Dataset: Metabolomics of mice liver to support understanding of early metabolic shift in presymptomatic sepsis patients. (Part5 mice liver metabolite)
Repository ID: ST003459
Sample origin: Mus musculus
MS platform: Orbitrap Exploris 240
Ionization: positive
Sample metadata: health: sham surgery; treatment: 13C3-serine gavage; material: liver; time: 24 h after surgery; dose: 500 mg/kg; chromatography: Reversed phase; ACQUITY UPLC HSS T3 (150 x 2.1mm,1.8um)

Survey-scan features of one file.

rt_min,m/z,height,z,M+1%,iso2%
2.08,232.165,1.1e6,1,10,-
2.08,189.073,2.0e5,-,-,-
2.08,308.899,1.4e5,1,11,11
2.08,303.203,9.7e4,-,-,-
2.10,190.964,4.5e5,1,7,6
2.10,210.089,3.8e5,-,-,-
2.10,233.149,1.7e5,-,-,-
2.10,162.969,1.2e5,-,-,-
2.10,144.958,1.2e5,-,-,-
2.11,233.113,6.4e5,1,10,-
2.12,264.101,1.9e5,-,-,-
2.12,361.219,1.3e5,-,-,-
2.13,88.076,2.5e5,-,-,-
2.13,484.117,1.7e5,1,37,-
2.14,101.060,8.5e5,1,5,-
2.14,73.969,2.8e5,-,-,-
2.16,230.113,2.0e5,1,11,-
2.17,189.123,6.3e5,1,10,-
2.21,219.134,1.0e6,1,10,-
2.22,246.156,2.1e5,-,-,-
2.23,141.959,1.6e5,-,-,-
2.24,457.169,4.1e5,1,21,8
2.26,229.088,1.5e5,2,27,-
2.26,246.091,1.1e5,1,13,-
2.26,79.956,9.7e4,-,-,-
2.28,186.112,1.3e5,-,-,-
2.31,204.087,1.1e5,-,-,-
2.33,249.983,2.5e5,1,7,10
2.33,102.055,2.1e5,-,-,-
2.33,353.029,1.2e5,-,-,-
2.33,352.021,1.1e5,-,-,-
2.33,211.980,1.0e5,-,-,-
2.34,333.188,9.6e4,-,-,-
2.39,114.091,2.6e5,-,-,-
2.39,237.090,1.3e5,-,-,-
2.41,274.187,5.4e5,1,12,-
2.43,260.160,1.0e5,-,-,-
2.44,462.825,1.1e5,-,-,-
2.46,145.050,1.5e5,-,-,-
2.46,85.028,1.5e5,-,-,-
2.46,141.066,9.9e4,-,-,-
2.47,260.197,4.9e5,1,13,-
2.47,308.091,4.7e5,1,18,15
2.47,90.055,1.5e5,-,-,-
2.47,183.074,9.9e4,-,-,-
2.48,161.092,7.5e5,1,6,-
2.52,88.076,2.5e5,-,-,-
2.52,276.101,2.5e5,1,10,-
2.54,118.086,9.0e5,-,-,-
2.54,276.167,3.1e5,1,11,-
2.59,218.113,4.7e5,1,9,-
2.59,200.103,3.8e5,1,8,-
2.59,201.087,3.1e5,1,10,-
2.59,191.103,1.6e5,1,8,-
2.62,229.975,2.1e5,-,-,-
2.62,259.092,1.6e5,-,-,-
2.62,152.032,1.2e5,-,-,-
2.64,269.161,2.4e5,1,14,-
2.65,306.159,3.5e5,1,13,-
2.65,86.096,1.4e5,-,-,-
2.67,114.055,8.5e5,1,5,-
2.68,148.043,1.0e5,1,15,-
2.71,260.197,8.2e5,1,13,-
2.73,229.155,2.4e5,1,11,-
2.77,269.161,2.7e5,1,12,-
2.79,80.049,5.1e5,-,-,-
2.81,89.964,7.5e5,-,-,-
2.82,146.092,2.7e5,-,-,-
2.83,133.050,6.2e5,1,8,-
2.84,187.058,7.8e5,1,8,-
2.84,150.076,5.7e5,1,7,-
2.84,115.039,2.3e5,1,6,-
2.84,85.028,1.7e5,-,-,-
2.84,182.102,9.5e4,-,-,-
2.85,118.086,8.6e5,-,-,-
2.85,248.124,2.7e5,1,10,-
2.85,73.028,1.2e5,-,-,-
2.89,324.059,1.4e5,1,10,-
2.89,112.051,1.2e5,-,-,-
3.02,89.964,8.2e5,-,-,-
3.02,135.969,4.8e5,-,-,-
3.03,247.129,8.5e5,1,12,2
3.08,72.081,2.3e5,-,-,-
3.10,204.087,1.3e5,-,-,-
3.12,118.086,8.9e5,-,-,-
3.15,212.113,3.9e5,1,13,4
3.15,217.068,1.6e5,1,17,-
3.17,163.060,2.8e5,1,10,4
3.22,324.059,1.5e5,1,11,-
3.25,306.159,1.5e5,1,12,-
3.27,118.086,8.9e5,-,-,-
3.27,115.963,1.1e5,-,-,-
3.28,191.103,4.5e5,1,8,-
3.32,139.050,1.3e5,-,-,-
3.33,487.178,3.3e5,1,22,-
3.33,278.117,1.7e5,1,13,-
3.33,266.075,1.1e5,-,-,-
3.35,251.106,2.6e5,1,10,4
3.38,286.122,9.8e5,1,12,5
3.45,462.825,1.1e5,-,-,-
